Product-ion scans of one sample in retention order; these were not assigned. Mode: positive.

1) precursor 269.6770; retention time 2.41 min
83.0616:16,86.0982:11,93.0436:10,110.0702:100,115.0871:5,116.0697:5,175.1194:30,178.1327:7,185.1026:5,208.1444:5,229.1557:8,253.1572:6,254.1458:5

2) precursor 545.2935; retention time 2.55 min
131.0806:9,159.0751:8,185.1649:15,201.1244:9,210.0843:27,213.1596:11,228.0969:28,229.1016:8,229.1546:100,230.1574:12,271.1366:6,299.1331:10,300.1964:7,342.2036:13

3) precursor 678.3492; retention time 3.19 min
120.0813:36,201.1248:16,217.1195:100,218.1221:11,262.1206:17,297.1099:14,314.1362:9,330.1837:23,331.1639:20,349.1522:12,417.2159:11,462.2376:28,463.2408:8,678.3482:22

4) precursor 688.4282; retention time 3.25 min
129.1022:4,147.1139:9,201.1250:29,229.1198:25,260.1987:21,298.1424:31,316.1516:39,317.1542:5,373.2849:6,411.2275:24,412.2308:6,429.2383:12,460.3170:13,688.4290:100

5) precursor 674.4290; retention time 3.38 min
129.1030:14,141.1032:14,169.0984:62,170.1017:6,171.1138:7,240.1722:6,265.1568:27,268.1677:60,269.1706:10,433.2480:100,434.2511:27,481.3530:8,509.3483:9,674.4285:81

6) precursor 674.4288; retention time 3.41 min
129.1025:17,141.1033:15,169.0987:73,170.1010:8,171.1124:8,240.1714:8,265.1574:32,268.1677:68,269.1703:12,433.2477:100,434.2519:27,481.3568:8,509.3474:11,674.4283:73

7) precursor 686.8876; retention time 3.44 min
119.0825:74,183.1510:62,195.0780:32,202.1209:22,211.1463:39,230.1151:100,252.1112:27,282.1829:30,365.2091:52,365.7097:23,413.7331:29,448.2346:26,572.3334:30,572.8358:25

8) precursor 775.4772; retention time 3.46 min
129.1034:9,169.0984:36,230.1522:25,265.1569:18,268.1676:41,270.1832:7,325.2249:7,343.2362:27,433.2477:100,434.2508:26,546.3333:9,610.3964:17,611.3992:8,775.4777:72

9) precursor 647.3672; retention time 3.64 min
86.0974:38,173.1300:50,175.0732:15,201.1255:60,203.0683:42,245.1882:16,298.1428:15,316.1533:49,385.1755:100,386.1785:22,403.1862:61,404.1898:13,498.2606:26,516.2713:14

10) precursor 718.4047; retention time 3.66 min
173.1304:20,201.1245:53,256.0954:59,274.1055:100,316.1537:21,343.1281:18,359.1966:44,387.1907:30,456.2130:60,457.2164:16,474.2240:46,569.2990:25,587.3094:22,718.4032:19

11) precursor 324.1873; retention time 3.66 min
86.0978:100,115.0522:11,132.1035:18,155.1202:8,156.1012:7,157.0620:39,173.1291:13,175.0731:42,183.1158:8,201.1247:39,203.0683:31,243.1354:7,298.1371:7,315.1699:7

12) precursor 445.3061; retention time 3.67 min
86.0973:56,87.1005:3,132.1031:6,155.1190:4,173.1300:100,174.1336:13,183.1145:17,199.1810:2,201.1253:44,202.1279:5,245.1881:21,246.1918:4,296.1996:8,332.2208:3

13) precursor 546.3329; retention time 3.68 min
70.0657:4,86.0973:8,157.1348:11,169.0993:5,183.1517:3,185.1304:20,186.1340:2,211.1474:3,247.1132:100,248.1163:11,249.1105:4,268.1660:3,282.1826:4,360.1973:6

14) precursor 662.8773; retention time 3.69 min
86.0971:100,129.1038:66,132.1033:32,173.1298:36,201.1261:45,217.0850:43,243.1373:31,245.1890:63,286.1425:50,399.1565:53,399.1913:53,415.1879:46,417.2030:30,641.2845:28

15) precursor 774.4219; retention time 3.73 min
120.0815:3,243.1365:1,287.1524:5,288.1552:1,400.2238:2,416.1972:1,497.2555:1,514.2819:2,615.3319:1,626.2990:1,643.3254:1,661.3372:6,662.3397:2,774.4221:100

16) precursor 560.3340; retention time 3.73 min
86.0976:7,173.1302:40,174.1334:4,201.1255:100,202.1285:10,229.1206:35,230.1240:4,245.1887:10,298.1429:42,299.1456:6,316.1536:27,317.1569:4,332.2214:6,411.2281:10

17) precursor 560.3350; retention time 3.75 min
86.0975:9,156.1037:4,173.1304:41,174.1333:4,201.1256:100,202.1289:10,229.1209:33,230.1241:4,245.1888:9,298.1431:37,299.1455:5,316.1538:22,332.2213:4,411.2287:7

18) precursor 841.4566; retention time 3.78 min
86.0975:64,201.1257:57,229.1207:98,245.1884:92,358.1646:100,471.2500:43,598.3018:82,598.8029:53,719.3657:99,719.8671:81,720.3684:40,775.9085:44,776.4102:40,841.4561:98

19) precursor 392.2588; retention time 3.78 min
86.0975:100,87.1004:6,120.0817:34,121.0846:3,129.1037:3,141.1034:3,166.0880:22,167.0914:2,169.0991:7,199.1825:61,200.1861:7,227.1774:7,279.1736:18,280.1768:3

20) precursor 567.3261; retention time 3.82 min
120.0818:100,129.1035:39,166.0885:31,169.0989:32,175.0877:17,217.0990:49,234.1261:16,245.0957:16,262.1219:21,268.1669:27,327.2031:49,440.2902:23,441.2220:23,525.2660:24

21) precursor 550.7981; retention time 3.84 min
136.0770:37,155.0832:18,183.1513:15,213.0885:22,217.1364:22,230.1152:100,231.1180:11,235.1466:22,240.1732:10,245.1315:15,252.1371:12,263.1432:11,337.2272:40,365.2242:21

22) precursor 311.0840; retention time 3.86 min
92.0506:16,108.0452:37,127.0514:5,141.0550:4,154.0628:12,155.0694:8,156.0132:44,156.0784:100,157.0809:10,173.0615:10,218.0248:11,230.0807:6,245.1057:15,311.0824:30

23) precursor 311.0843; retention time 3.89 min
92.0509:18,108.0456:35,127.0534:4,141.0555:3,154.0627:11,155.0701:6,156.0131:39,156.0779:100,157.0821:7,173.0601:7,218.0230:5,230.0821:3,245.1065:12,311.0844:14

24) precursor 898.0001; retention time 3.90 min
86.0979:58,129.1052:35,185.1667:100,213.1619:89,245.1884:81,342.2053:44,471.2494:49,584.3394:42,654.8436:47,655.3478:45,775.9079:85,776.4115:74,776.9142:37,898.0011:77

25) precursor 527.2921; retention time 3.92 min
86.0977:27,120.0820:100,121.0847:9,166.0883:40,221.1321:20,233.1668:67,249.1257:36,261.1625:17,267.1368:50,268.1403:12,277.1191:10,381.2197:9,396.1979:20,509.2822:11

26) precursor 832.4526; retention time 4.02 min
86.0976:46,129.1037:29,201.1259:59,229.1210:100,245.1893:90,358.1652:99,471.2509:37,696.3644:36,710.3620:72,710.8630:54,766.9042:36,767.4056:35,797.4493:29,832.4519:71

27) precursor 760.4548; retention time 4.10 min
86.0975:19,201.1272:33,203.0695:17,245.1901:19,286.1795:24,314.2110:16,316.1537:37,385.1761:100,386.1787:20,403.1876:51,488.2764:20,498.2633:55,516.2748:41,629.3604:26

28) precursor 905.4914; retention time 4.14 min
217.1369:14,227.1060:32,245.1319:17,268.1665:11,326.1761:41,471.2289:15,491.2560:100,492.2584:25,570.3021:16,735.3810:67,736.3827:29,737.3808:10,740.4042:13,905.4919:42

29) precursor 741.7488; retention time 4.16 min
86.0981:13,102.0562:10,129.1038:40,201.1248:26,229.1218:37,242.1890:16,243.1399:13,247.1139:100,248.1208:11,358.1668:28,399.1576:11,426.3100:13,512.2681:11,598.3042:12

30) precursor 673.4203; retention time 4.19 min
173.1303:16,201.1259:94,229.1215:63,245.1895:19,298.1437:100,299.1469:16,314.2112:14,316.1541:86,317.1573:15,411.2295:71,412.2340:15,429.2394:52,430.2424:13,542.3264:25

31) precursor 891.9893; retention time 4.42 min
197.1323:31,227.1066:58,230.1178:37,296.1994:37,326.1765:36,331.1640:32,395.2677:30,455.2751:33,475.2283:84,583.3315:63,626.3571:37,707.4211:37,725.4277:100,726.4319:43

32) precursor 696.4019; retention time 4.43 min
70.0665:12,120.0831:13,155.1221:16,197.1321:10,200.1423:63,228.1374:10,245.1168:100,246.1167:11,296.2041:10,342.1856:25,409.2506:10,455.2741:23,583.3303:34,638.3643:20

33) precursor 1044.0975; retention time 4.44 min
245.1167:100,246.1196:13,342.1868:9,355.1652:5,373.1761:8,455.2707:9,555.3388:5,583.3311:32,584.3361:12,638.3623:6,827.4399:53,828.4428:18,865.4919:7,1032.6216:10

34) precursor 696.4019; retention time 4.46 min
155.1197:12,200.1414:54,201.1471:9,228.1376:20,245.1162:100,246.1250:10,342.1856:18,409.2469:12,427.2783:14,455.2733:26,555.3312:11,583.3264:29,584.3318:15,638.3590:14

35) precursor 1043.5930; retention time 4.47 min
245.1164:100,246.1197:11,342.1837:6,355.1662:7,373.1741:7,455.2702:9,472.2938:6,583.3312:37,584.3365:11,827.4409:42,828.4412:21,865.4814:5,1032.6299:7,1033.6217:7

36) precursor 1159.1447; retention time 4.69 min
227.1036:35,326.1729:30,475.2260:100,476.2293:19,477.2268:9,583.3282:27,584.3307:10,603.2816:13,638.3553:10,865.4882:11,1032.6147:11,1057.5483:46,1058.5488:30,1059.5485:13

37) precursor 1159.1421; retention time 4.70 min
199.1095:11,227.1062:32,326.1739:35,342.1822:10,455.2683:15,475.2255:100,476.2253:29,583.3275:42,584.3321:13,866.4857:12,1032.6062:18,1057.5453:54,1058.5465:31,1059.5438:14

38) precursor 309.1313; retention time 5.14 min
219.0796:5,237.1044:11,309.1306:100

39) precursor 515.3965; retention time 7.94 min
112.0267:9,121.0323:6,149.0116:10,167.0235:6,223.0494:17,231.1429:42,240.1463:6,313.2061:11,331.2160:31,350.2586:100,350.7593:38,387.2412:19,388.2473:6,405.2529:9

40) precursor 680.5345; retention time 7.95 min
350.2581:11,350.7599:5,353.2668:100,354.2700:15

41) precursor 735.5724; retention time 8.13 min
184.0744:100,185.0774:8,379.2816:73,380.2836:24,733.5583:4,735.5698:3

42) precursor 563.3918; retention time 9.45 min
155.1414:6,209.1157:33,355.2550:5,355.2900:11,356.2829:5,377.2681:6,391.2472:18,392.2599:4,419.2780:19,420.2885:8,560.5189:4,561.3936:4,563.3922:100

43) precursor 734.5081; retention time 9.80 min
127.1115:17,184.0735:6,327.2536:100,328.2565:21,329.2592:4

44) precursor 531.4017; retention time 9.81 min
109.1009:3,127.1113:26,128.1148:2,327.2527:100,328.2562:23,329.2608:3,349.2356:3,493.3502:11,494.3519:3

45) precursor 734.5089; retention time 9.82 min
109.1016:2,127.1113:21,184.0728:10,327.2534:100,328.2578:21,329.2605:3

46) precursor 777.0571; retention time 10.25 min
85.0996:2,127.1119:20,155.1416:7,327.2545:48,328.2568:8,329.2651:2,355.2842:100,356.2865:21,357.2891:4

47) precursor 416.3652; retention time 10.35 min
150.0692:14,151.0751:100,152.0799:16,191.1073:7,416.3665:24

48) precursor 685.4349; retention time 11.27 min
685.4367:100

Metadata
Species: Homo sapiens
Acquired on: maXis
Study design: Human breast milk from mothers of late preterm infants was profiled by untargeted metabolomics.
Preparation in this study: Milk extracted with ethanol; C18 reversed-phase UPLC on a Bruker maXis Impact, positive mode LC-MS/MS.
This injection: clinical group: healthy; extract: ethanol; method: C18 RP-UPLC, positive mode, Bruker maXis Impact; material: breast milk
Tags: SEED, untargeted metabolomics, human breast milk
Accession: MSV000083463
